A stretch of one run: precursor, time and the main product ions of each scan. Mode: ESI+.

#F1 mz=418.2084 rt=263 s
(105.0871 m/z, 81)  (107.0487 m/z, 72)  (107.0858 m/z, 92)  (120.0771 m/z, 103)  (145.0640 m/z, 108)  (173.0558 m/z, 93)  (180.1037 m/z, 166)  (235.1166 m/z, 100)  (236.1225 m/z, 62)  (249.1375 m/z, 71)  (264.1948 m/z, 66)  (294.1345 m/z, 999)  (295.1400 m/z, 310)  (343.1733 m/z, 70)

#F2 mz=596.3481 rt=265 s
(343.1621 m/z, 510)  (344.1663 m/z, 999)  (345.1716 m/z, 976)  (346.1768 m/z, 188)  (467.2341 m/z, 45)  (468.2398 m/z, 113)  (469.2461 m/z, 127)  (470.2617 m/z, 693)  (471.2649 m/z, 161)  (593.3252 m/z, 227)  (594.3217 m/z, 115)  (596.3502 m/z, 147)

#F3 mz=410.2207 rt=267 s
(114.0643 m/z, 268)  (115.0648 m/z, 38)  (116.0715 m/z, 63)  (130.0984 m/z, 39)  (159.0820 m/z, 47)  (183.1179 m/z, 39)  (184.1027 m/z, 74)  (229.1281 m/z, 287)  (230.1313 m/z, 100)  (343.1617 m/z, 999)  (344.1203 m/z, 38)  (344.1655 m/z, 139)  (367.1377 m/z, 42)  (408.2691 m/z, 81)

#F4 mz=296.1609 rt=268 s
(96.0808 m/z, 137)  (110.0590 m/z, 407)  (124.0748 m/z, 999)  (125.0812 m/z, 370)  (136.0743 m/z, 185)  (164.0673 m/z, 448)  (180.1014 m/z, 149)  (211.1206 m/z, 349)  (212.1262 m/z, 134)  (225.1347 m/z, 162)  (270.1304 m/z, 113)  (271.1375 m/z, 137)  (283.1426 m/z, 200)  (285.1552 m/z, 707)

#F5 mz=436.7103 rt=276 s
(110.0712 m/z, 238)  (121.1028 m/z, 60)  (127.0345 m/z, 47)  (148.0267 m/z, 44)  (156.0746 m/z, 784)  (157.0751 m/z, 91)  (164.0726 m/z, 53)  (215.1425 m/z, 47)  (295.2223 m/z, 84)  (309.1803 m/z, 51)  (343.1602 m/z, 999)  (344.1645 m/z, 302)  (345.1696 m/z, 55)  (401.2703 m/z, 58)

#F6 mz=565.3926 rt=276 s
(137.0597 m/z, 95)  (163.1530 m/z, 47)  (175.1172 m/z, 130)  (180.1038 m/z, 55)  (189.0863 m/z, 49)  (230.1602 m/z, 44)  (274.1311 m/z, 42)  (292.1234 m/z, 40)  (323.0870 m/z, 58)  (337.1118 m/z, 52)  (337.2499 m/z, 49)  (343.1766 m/z, 49)  (545.3422 m/z, 50)  (565.3937 m/z, 999)

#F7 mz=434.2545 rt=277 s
(95.0835 m/z, 119)  (110.0693 m/z, 284)  (120.0788 m/z, 76)  (130.0666 m/z, 99)  (135.1137 m/z, 82)  (156.0749 m/z, 250)  (164.0715 m/z, 88)  (180.1005 m/z, 63)  (188.0827 m/z, 62)  (193.1541 m/z, 65)  (211.1151 m/z, 69)  (255.2066 m/z, 84)  (343.1611 m/z, 999)  (344.1719 m/z, 282)

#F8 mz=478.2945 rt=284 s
(133.0978 m/z, 76)  (156.0764 m/z, 121)  (180.1033 m/z, 125)  (184.0707 m/z, 310)  (201.1230 m/z, 86)  (249.0858 m/z, 74)  (249.1152 m/z, 79)  (343.1627 m/z, 76)  (344.1654 m/z, 72)  (345.1792 m/z, 93)  (380.3304 m/z, 999)  (381.3290 m/z, 288)  (398.3428 m/z, 227)  (478.3017 m/z, 155)

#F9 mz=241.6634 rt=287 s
(93.0456 m/z, 237)  (95.0599 m/z, 148)  (95.0870 m/z, 90)  (110.0708 m/z, 999)  (111.0740 m/z, 84)  (133.1078 m/z, 85)  (137.0951 m/z, 61)  (140.1518 m/z, 72)  (145.0986 m/z, 77)  (156.0785 m/z, 314)  (157.1023 m/z, 57)  (159.1068 m/z, 58)  (164.1173 m/z, 58)  (235.0599 m/z, 60)

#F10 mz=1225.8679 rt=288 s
(355.2592 m/z, 260)  (356.2610 m/z, 45)  (373.2700 m/z, 999)  (374.2723 m/z, 320)  (375.2736 m/z, 35)  (391.2805 m/z, 281)  (392.2834 m/z, 87)  (799.5649 m/z, 140)  (800.5733 m/z, 52)  (817.5773 m/z, 341)  (818.5793 m/z, 194)  (819.5826 m/z, 46)

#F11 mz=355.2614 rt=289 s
(105.0694 m/z, 809)  (107.0863 m/z, 717)  (119.0859 m/z, 517)  (131.0864 m/z, 516)  (133.1005 m/z, 519)  (145.1004 m/z, 951)  (147.1167 m/z, 629)  (149.1319 m/z, 388)  (159.1169 m/z, 745)  (171.1149 m/z, 470)  (185.1317 m/z, 594)  (199.1481 m/z, 811)  (213.1628 m/z, 999)  (355.2649 m/z, 846)

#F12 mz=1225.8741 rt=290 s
(207.0680 m/z, 46)  (355.2724 m/z, 120)  (373.2714 m/z, 999)  (374.2739 m/z, 195)  (391.2817 m/z, 223)  (392.2775 m/z, 54)  (407.2835 m/z, 72)  (595.7167 m/z, 46)  (799.5739 m/z, 166)  (800.5635 m/z, 60)  (817.5845 m/z, 167)  (818.5865 m/z, 158)  (819.5912 m/z, 54)  (821.4594 m/z, 49)

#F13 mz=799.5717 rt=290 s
(213.1118 m/z, 102)  (242.2003 m/z, 77)  (277.2188 m/z, 88)  (295.2228 m/z, 85)  (313.2194 m/z, 85)  (355.2592 m/z, 999)  (356.2638 m/z, 304)  (371.2507 m/z, 86)  (373.2668 m/z, 675)  (374.2742 m/z, 225)  (375.2751 m/z, 129)  (389.2651 m/z, 93)  (393.2752 m/z, 86)  (431.2690 m/z, 202)

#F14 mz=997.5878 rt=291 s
(303.1649 m/z, 38)  (464.2257 m/z, 49)  (589.3003 m/z, 999)  (590.3001 m/z, 433)  (591.3190 m/z, 138)  (592.3223 m/z, 31)  (611.2700 m/z, 46)

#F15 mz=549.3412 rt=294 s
(120.0791 m/z, 57)  (137.0582 m/z, 57)  (140.0661 m/z, 65)  (180.1005 m/z, 56)  (272.1828 m/z, 51)  (299.1757 m/z, 366)  (300.1815 m/z, 999)  (301.1832 m/z, 120)  (302.1844 m/z, 51)  (424.2543 m/z, 121)  (425.2585 m/z, 134)  (426.2688 m/z, 89)  (463.3435 m/z, 53)  (549.3458 m/z, 200)

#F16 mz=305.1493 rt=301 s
(80.0528 m/z, 113)  (81.0499 m/z, 131)  (93.0688 m/z, 123)  (100.0745 m/z, 119)  (119.0882 m/z, 121)  (126.1251 m/z, 112)  (148.0758 m/z, 999)  (149.0752 m/z, 143)  (153.0205 m/z, 108)  (166.0840 m/z, 411)  (177.0567 m/z, 160)  (180.1046 m/z, 118)  (249.1776 m/z, 126)  (299.1384 m/z, 179)

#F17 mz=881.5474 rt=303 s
(148.0562 m/z, 45)  (355.2594 m/z, 599)  (356.2639 m/z, 122)  (357.2830 m/z, 84)  (359.2803 m/z, 62)  (373.2746 m/z, 999)  (374.2728 m/z, 220)  (375.2791 m/z, 48)  (379.2931 m/z, 55)  (391.2808 m/z, 85)  (471.2226 m/z, 71)  (613.3058 m/z, 83)  (614.1945 m/z, 46)  (879.4638 m/z, 64)

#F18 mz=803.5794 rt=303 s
(173.1108 m/z, 89)  (355.2613 m/z, 186)  (359.1898 m/z, 156)  (359.2562 m/z, 180)  (360.2609 m/z, 123)  (373.2767 m/z, 133)  (377.2829 m/z, 171)  (379.2881 m/z, 126)  (395.2889 m/z, 999)  (396.2961 m/z, 178)  (397.1856 m/z, 106)  (397.2477 m/z, 89)  (397.3000 m/z, 111)  (399.1793 m/z, 74)

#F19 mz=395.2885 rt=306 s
(98.0956 m/z, 461)  (123.1207 m/z, 590)  (126.0930 m/z, 561)  (131.0883 m/z, 824)  (133.0686 m/z, 497)  (147.0778 m/z, 999)  (147.1127 m/z, 818)  (149.1325 m/z, 619)  (170.0997 m/z, 479)  (180.1031 m/z, 485)  (209.1367 m/z, 672)  (233.1368 m/z, 532)  (257.1232 m/z, 695)  (360.2607 m/z, 485)

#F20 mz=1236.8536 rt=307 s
(353.2460 m/z, 43)  (389.2668 m/z, 134)  (407.2802 m/z, 108)  (424.3046 m/z, 999)  (425.3071 m/z, 283)  (426.3107 m/z, 44)  (813.5513 m/z, 316)  (814.5540 m/z, 164)  (815.5630 m/z, 40)  (830.5798 m/z, 320)  (831.5839 m/z, 149)  (832.5865 m/z, 45)  (835.5354 m/z, 41)

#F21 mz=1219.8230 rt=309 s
(353.2452 m/z, 142)  (354.2476 m/z, 46)  (371.2513 m/z, 59)  (389.2654 m/z, 364)  (390.2719 m/z, 95)  (407.2752 m/z, 999)  (408.2791 m/z, 219)  (409.2845 m/z, 44)  (795.5317 m/z, 33)  (813.5480 m/z, 619)  (814.5488 m/z, 329)  (815.5513 m/z, 96)

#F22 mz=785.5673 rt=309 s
(344.2538 m/z, 34)  (361.2844 m/z, 380)  (362.2881 m/z, 96)  (363.2913 m/z, 38)  (365.3122 m/z, 41)  (379.2947 m/z, 999)  (380.2982 m/z, 249)

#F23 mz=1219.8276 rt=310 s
(353.2409 m/z, 53)  (354.2418 m/z, 34)  (371.2522 m/z, 38)  (372.2609 m/z, 35)  (389.2627 m/z, 249)  (390.2698 m/z, 60)  (407.2752 m/z, 999)  (408.2778 m/z, 281)  (409.2828 m/z, 45)  (795.5357 m/z, 38)  (813.5486 m/z, 394)  (814.5544 m/z, 290)

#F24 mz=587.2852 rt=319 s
(137.0602 m/z, 84)  (159.1161 m/z, 82)  (180.1008 m/z, 170)  (185.0753 m/z, 82)  (280.1509 m/z, 79)  (299.1371 m/z, 999)  (300.1410 m/z, 228)  (329.1569 m/z, 78)  (343.1626 m/z, 370)  (464.2081 m/z, 78)  (525.2168 m/z, 90)  (585.2818 m/z, 92)  (585.3156 m/z, 102)  (585.3540 m/z, 83)

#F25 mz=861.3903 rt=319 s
(151.0433 m/z, 45)  (198.0780 m/z, 72)  (204.0861 m/z, 80)  (211.0890 m/z, 44)  (294.2118 m/z, 50)  (337.1198 m/z, 56)  (343.1648 m/z, 122)  (344.1532 m/z, 63)  (467.2284 m/z, 61)  (590.1784 m/z, 58)  (591.3153 m/z, 999)  (592.3233 m/z, 316)  (593.3182 m/z, 58)  (623.7448 m/z, 46)

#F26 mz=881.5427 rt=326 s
(339.2643 m/z, 50)  (355.2611 m/z, 927)  (356.2643 m/z, 281)  (357.2760 m/z, 571)  (358.2791 m/z, 161)  (371.2554 m/z, 82)  (373.2711 m/z, 999)  (374.2735 m/z, 268)  (375.2816 m/z, 83)  (391.2827 m/z, 65)

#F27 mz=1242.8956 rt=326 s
(355.2603 m/z, 41)  (373.2708 m/z, 128)  (424.3045 m/z, 32)  (426.3183 m/z, 837)  (427.3212 m/z, 218)  (428.3267 m/z, 42)  (817.5782 m/z, 999)  (818.5814 m/z, 525)  (819.5842 m/z, 146)  (834.6030 m/z, 637)  (835.6069 m/z, 325)  (836.6095 m/z, 92)  (839.5587 m/z, 31)

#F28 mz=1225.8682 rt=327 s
(355.2606 m/z, 82)  (373.2709 m/z, 333)  (374.2745 m/z, 83)  (391.2820 m/z, 45)  (799.5701 m/z, 103)  (800.5742 m/z, 59)  (817.5812 m/z, 999)  (818.5845 m/z, 556)  (819.5876 m/z, 150)

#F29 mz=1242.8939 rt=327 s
(355.2596 m/z, 38)  (373.2710 m/z, 116)  (426.3181 m/z, 764)  (427.3211 m/z, 215)  (428.3238 m/z, 34)  (799.5706 m/z, 37)  (817.5797 m/z, 999)  (818.5829 m/z, 517)  (819.5850 m/z, 152)  (834.6064 m/z, 572)  (835.6089 m/z, 295)  (836.6135 m/z, 74)  (839.5612 m/z, 39)

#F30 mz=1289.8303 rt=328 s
(355.2610 m/z, 122)  (357.2722 m/z, 38)  (373.2709 m/z, 434)  (374.2757 m/z, 97)  (391.2787 m/z, 57)  (799.5730 m/z, 76)  (800.5746 m/z, 54)  (801.5895 m/z, 53)  (815.5684 m/z, 50)  (817.5795 m/z, 999)  (818.5840 m/z, 514)  (819.5908 m/z, 106)  (820.5936 m/z, 33)  (881.5521 m/z, 72)

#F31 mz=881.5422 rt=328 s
(337.2498 m/z, 57)  (340.2663 m/z, 35)  (355.2615 m/z, 807)  (356.2669 m/z, 248)  (357.2777 m/z, 519)  (358.2780 m/z, 117)  (371.2572 m/z, 41)  (373.2722 m/z, 999)  (374.2781 m/z, 336)  (375.2830 m/z, 98)  (391.2798 m/z, 116)  (783.5669 m/z, 52)

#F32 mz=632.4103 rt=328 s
(204.0818 m/z, 73)  (275.2021 m/z, 51)  (277.2135 m/z, 60)  (301.1520 m/z, 51)  (355.2599 m/z, 999)  (356.2618 m/z, 317)  (373.2724 m/z, 484)  (374.2739 m/z, 147)  (375.2768 m/z, 51)  (431.2814 m/z, 99)  (447.2364 m/z, 69)  (463.2327 m/z, 51)  (465.2596 m/z, 95)  (624.4155 m/z, 52)

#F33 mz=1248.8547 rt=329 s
(373.2664 m/z, 225)  (374.2739 m/z, 234)  (426.3168 m/z, 795)  (427.3212 m/z, 547)  (428.3244 m/z, 315)  (431.2744 m/z, 525)  (817.5779 m/z, 381)  (818.5778 m/z, 657)  (819.5856 m/z, 561)  (820.5848 m/z, 305)  (835.6069 m/z, 252)  (836.6042 m/z, 330)  (839.5571 m/z, 999)  (840.5661 m/z, 570)

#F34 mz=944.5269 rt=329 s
(129.0532 m/z, 122)  (141.0170 m/z, 168)  (147.0640 m/z, 221)  (159.0292 m/z, 175)  (189.1613 m/z, 138)  (207.1685 m/z, 121)  (355.2547 m/z, 131)  (357.2755 m/z, 166)  (423.3591 m/z, 999)  (424.3564 m/z, 202)  (441.3688 m/z, 930)  (442.3697 m/z, 346)  (518.3188 m/z, 274)  (599.3928 m/z, 228)

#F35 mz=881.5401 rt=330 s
(355.2588 m/z, 999)  (356.2624 m/z, 143)  (357.2719 m/z, 350)  (373.2689 m/z, 797)  (374.2719 m/z, 241)  (399.3210 m/z, 333)  (400.3238 m/z, 186)  (417.3308 m/z, 893)  (418.3333 m/z, 189)  (435.3441 m/z, 312)  (453.3489 m/z, 144)  (470.3789 m/z, 488)  (471.3853 m/z, 217)  (475.3308 m/z, 377)

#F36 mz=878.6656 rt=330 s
(355.2605 m/z, 332)  (357.2766 m/z, 169)  (373.2706 m/z, 461)  (374.2731 m/z, 94)  (381.3137 m/z, 117)  (382.3210 m/z, 77)  (399.3228 m/z, 420)  (417.3351 m/z, 999)  (418.3376 m/z, 269)  (431.3110 m/z, 149)  (435.3416 m/z, 162)  (453.3564 m/z, 150)  (470.3816 m/z, 714)  (471.3829 m/z, 170)

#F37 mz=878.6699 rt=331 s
(355.2639 m/z, 174)  (373.2716 m/z, 168)  (381.3103 m/z, 89)  (399.3235 m/z, 507)  (400.3279 m/z, 151)  (413.3030 m/z, 86)  (417.3325 m/z, 969)  (418.3363 m/z, 233)  (431.3141 m/z, 111)  (435.3453 m/z, 240)  (453.3549 m/z, 172)  (470.3835 m/z, 999)  (471.3877 m/z, 246)  (475.3343 m/z, 134)

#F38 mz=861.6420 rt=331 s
(355.2640 m/z, 275)  (356.2550 m/z, 101)  (373.2741 m/z, 368)  (381.3132 m/z, 249)  (399.3242 m/z, 788)  (400.3263 m/z, 129)  (407.2446 m/z, 95)  (413.3050 m/z, 116)  (414.2977 m/z, 264)  (415.3124 m/z, 77)  (417.3338 m/z, 999)  (418.3375 m/z, 276)  (435.3487 m/z, 218)  (589.2913 m/z, 110)

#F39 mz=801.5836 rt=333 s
(349.2029 m/z, 36)  (355.2610 m/z, 999)  (356.2635 m/z, 280)  (357.2824 m/z, 35)  (371.2536 m/z, 52)  (373.2695 m/z, 521)  (374.2688 m/z, 71)

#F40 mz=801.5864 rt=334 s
(209.0751 m/z, 71)  (246.1469 m/z, 56)  (267.1216 m/z, 81)  (319.2378 m/z, 69)  (337.2628 m/z, 70)  (347.2983 m/z, 58)  (353.2409 m/z, 53)  (355.2613 m/z, 999)  (356.2602 m/z, 207)  (357.2690 m/z, 133)  (371.2543 m/z, 83)  (373.2697 m/z, 799)  (374.2715 m/z, 205)  (407.2340 m/z, 61)

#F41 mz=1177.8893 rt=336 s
(339.2672 m/z, 34)  (357.2772 m/z, 999)  (358.2814 m/z, 268)  (375.2881 m/z, 318)  (376.2903 m/z, 86)  (749.5753 m/z, 36)

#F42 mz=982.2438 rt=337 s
(357.2740 m/z, 999)  (358.2772 m/z, 286)  (359.2820 m/z, 42)  (375.2851 m/z, 493)  (376.2884 m/z, 114)  (749.5623 m/z, 65)  (750.5660 m/z, 50)  (767.5743 m/z, 67)  (768.5713 m/z, 37)  (785.5798 m/z, 44)

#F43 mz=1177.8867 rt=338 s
(357.2778 m/z, 999)  (358.2822 m/z, 265)  (359.2846 m/z, 43)  (375.2886 m/z, 892)  (376.2922 m/z, 219)  (749.5738 m/z, 259)  (750.5758 m/z, 137)  (751.5804 m/z, 36)  (767.5834 m/z, 228)  (768.5862 m/z, 133)  (785.5948 m/z, 249)  (786.0955 m/z, 37)  (786.5956 m/z, 149)  (787.5983 m/z, 43)

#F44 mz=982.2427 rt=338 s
(339.2685 m/z, 33)  (357.2773 m/z, 999)  (358.2818 m/z, 298)  (375.2888 m/z, 447)  (376.2927 m/z, 103)  (749.5720 m/z, 67)  (750.5735 m/z, 31)  (767.5782 m/z, 54)  (785.5959 m/z, 36)

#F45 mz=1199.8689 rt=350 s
(415.2799 m/z, 999)  (416.2844 m/z, 184)  (807.5731 m/z, 203)  (808.5847 m/z, 82)  (809.5881 m/z, 36)

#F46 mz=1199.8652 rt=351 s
(413.2634 m/z, 110)  (414.2672 m/z, 59)  (415.2786 m/z, 999)  (416.2798 m/z, 339)  (417.2835 m/z, 46)  (805.5546 m/z, 115)  (806.5648 m/z, 96)  (807.5681 m/z, 77)  (808.5706 m/z, 41)

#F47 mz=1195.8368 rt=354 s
(357.2745 m/z, 36)  (413.2628 m/z, 659)  (414.2673 m/z, 156)  (415.2799 m/z, 999)  (416.2852 m/z, 207)  (417.2888 m/z, 32)  (803.5334 m/z, 104)  (804.5382 m/z, 51)  (805.5532 m/z, 195)  (806.5626 m/z, 98)  (807.5598 m/z, 34)

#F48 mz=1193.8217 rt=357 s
(413.2644 m/z, 999)  (414.2695 m/z, 274)  (415.2777 m/z, 43)  (803.5438 m/z, 673)  (804.5446 m/z, 292)  (805.5509 m/z, 95)

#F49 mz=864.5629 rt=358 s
(285.2390 m/z, 69)  (355.2595 m/z, 177)  (356.2711 m/z, 58)  (373.2715 m/z, 311)  (374.2715 m/z, 120)  (391.2818 m/z, 999)  (392.2874 m/z, 364)  (393.2875 m/z, 97)  (408.3007 m/z, 64)  (413.2625 m/z, 417)  (455.2905 m/z, 57)  (471.2247 m/z, 73)  (473.3178 m/z, 139)  (475.3041 m/z, 60)

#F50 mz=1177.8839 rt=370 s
(357.2756 m/z, 999)  (358.2791 m/z, 261)  (359.2820 m/z, 33)  (375.2863 m/z, 399)  (376.2901 m/z, 106)  (393.2970 m/z, 73)  (749.5681 m/z, 43)  (785.5907 m/z, 262)  (786.5939 m/z, 137)  (787.5970 m/z, 35)

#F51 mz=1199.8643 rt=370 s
(357.2784 m/z, 51)  (415.2812 m/z, 999)  (416.2847 m/z, 254)  (433.2905 m/z, 268)  (434.2959 m/z, 54)  (807.5739 m/z, 219)  (808.5767 m/z, 122)  (809.5836 m/z, 38)

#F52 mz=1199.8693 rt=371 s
(357.2751 m/z, 54)  (415.2797 m/z, 999)  (416.2835 m/z, 293)  (417.2869 m/z, 31)  (433.2912 m/z, 243)  (434.2958 m/z, 69)  (807.5745 m/z, 244)  (808.5762 m/z, 136)  (809.5767 m/z, 38)

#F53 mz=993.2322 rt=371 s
(357.2760 m/z, 999)  (358.2784 m/z, 231)  (375.2867 m/z, 342)  (376.2906 m/z, 196)  (393.2959 m/z, 78)  (415.2792 m/z, 856)  (416.2825 m/z, 198)  (417.2934 m/z, 61)  (433.2879 m/z, 190)  (434.2906 m/z, 78)  (785.5969 m/z, 212)  (786.5943 m/z, 166)  (807.5682 m/z, 403)  (808.5695 m/z, 240)

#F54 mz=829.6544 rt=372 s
(149.1314 m/z, 35)  (201.1614 m/z, 45)  (357.2753 m/z, 362)  (358.2775 m/z, 84)  (365.3172 m/z, 90)  (383.3269 m/z, 311)  (384.3346 m/z, 55)  (385.3310 m/z, 31)  (387.2819 m/z, 36)  (401.3374 m/z, 999)  (402.3415 m/z, 271)  (419.3465 m/z, 165)  (420.3484 m/z, 35)

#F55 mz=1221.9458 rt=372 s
(357.2772 m/z, 471)  (358.2812 m/z, 117)  (375.2870 m/z, 210)  (383.3289 m/z, 330)  (384.3306 m/z, 110)  (401.3393 m/z, 790)  (402.3403 m/z, 198)  (419.3491 m/z, 999)  (420.3522 m/z, 272)  (437.3607 m/z, 891)  (438.3650 m/z, 249)  (785.5823 m/z, 56)  (829.6526 m/z, 167)  (830.6576 m/z, 99)

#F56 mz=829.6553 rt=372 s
(201.1656 m/z, 34)  (357.2787 m/z, 318)  (358.2791 m/z, 60)  (365.3195 m/z, 64)  (383.3290 m/z, 272)  (384.3343 m/z, 89)  (401.3401 m/z, 999)  (402.3426 m/z, 337)  (403.3447 m/z, 44)  (419.3513 m/z, 131)

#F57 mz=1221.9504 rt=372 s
(357.2798 m/z, 369)  (358.2807 m/z, 75)  (375.2856 m/z, 195)  (383.3278 m/z, 209)  (384.3291 m/z, 52)  (401.3395 m/z, 583)  (402.3406 m/z, 207)  (419.3487 m/z, 913)  (420.3531 m/z, 263)  (437.3591 m/z, 999)  (438.3633 m/z, 298)  (439.3658 m/z, 52)  (829.6471 m/z, 158)  (830.6524 m/z, 86)

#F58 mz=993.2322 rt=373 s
(357.2784 m/z, 999)  (358.2805 m/z, 280)  (375.2879 m/z, 447)  (387.3430 m/z, 80)  (393.2921 m/z, 92)  (415.2845 m/z, 580)  (416.2857 m/z, 160)  (433.3011 m/z, 305)  (785.6023 m/z, 255)  (786.6113 m/z, 129)  (787.5945 m/z, 133)  (807.5894 m/z, 438)  (808.5682 m/z, 146)  (808.6097 m/z, 272)

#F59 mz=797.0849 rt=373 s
(221.1535 m/z, 80)  (339.2769 m/z, 107)  (357.2002 m/z, 90)  (357.2735 m/z, 999)  (358.2824 m/z, 262)  (375.2854 m/z, 177)  (376.2883 m/z, 90)  (401.2647 m/z, 86)  (407.2388 m/z, 223)  (408.2271 m/z, 79)  (415.2770 m/z, 632)  (416.2847 m/z, 210)  (417.2440 m/z, 94)  (433.2878 m/z, 143)

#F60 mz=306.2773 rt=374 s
(81.0686 m/z, 41)  (86.0645 m/z, 46)  (98.0628 m/z, 54)  (122.0389 m/z, 200)  (123.0815 m/z, 47)  (127.1068 m/z, 44)  (137.0595 m/z, 999)  (141.0658 m/z, 44)  (161.1347 m/z, 60)  (231.0983 m/z, 49)  (263.1377 m/z, 44)  (306.2738 m/z, 183)

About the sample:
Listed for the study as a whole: Homo sapiens, Bacteria
Instrument: Orbitrap Fusion
Preparation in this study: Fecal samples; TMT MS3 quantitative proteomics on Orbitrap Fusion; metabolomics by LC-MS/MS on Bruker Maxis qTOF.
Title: UC Severity Multiomics MSV000082094
Tags: Ulcerative Colitis, Metaproteomics, Quantitative Proteomics
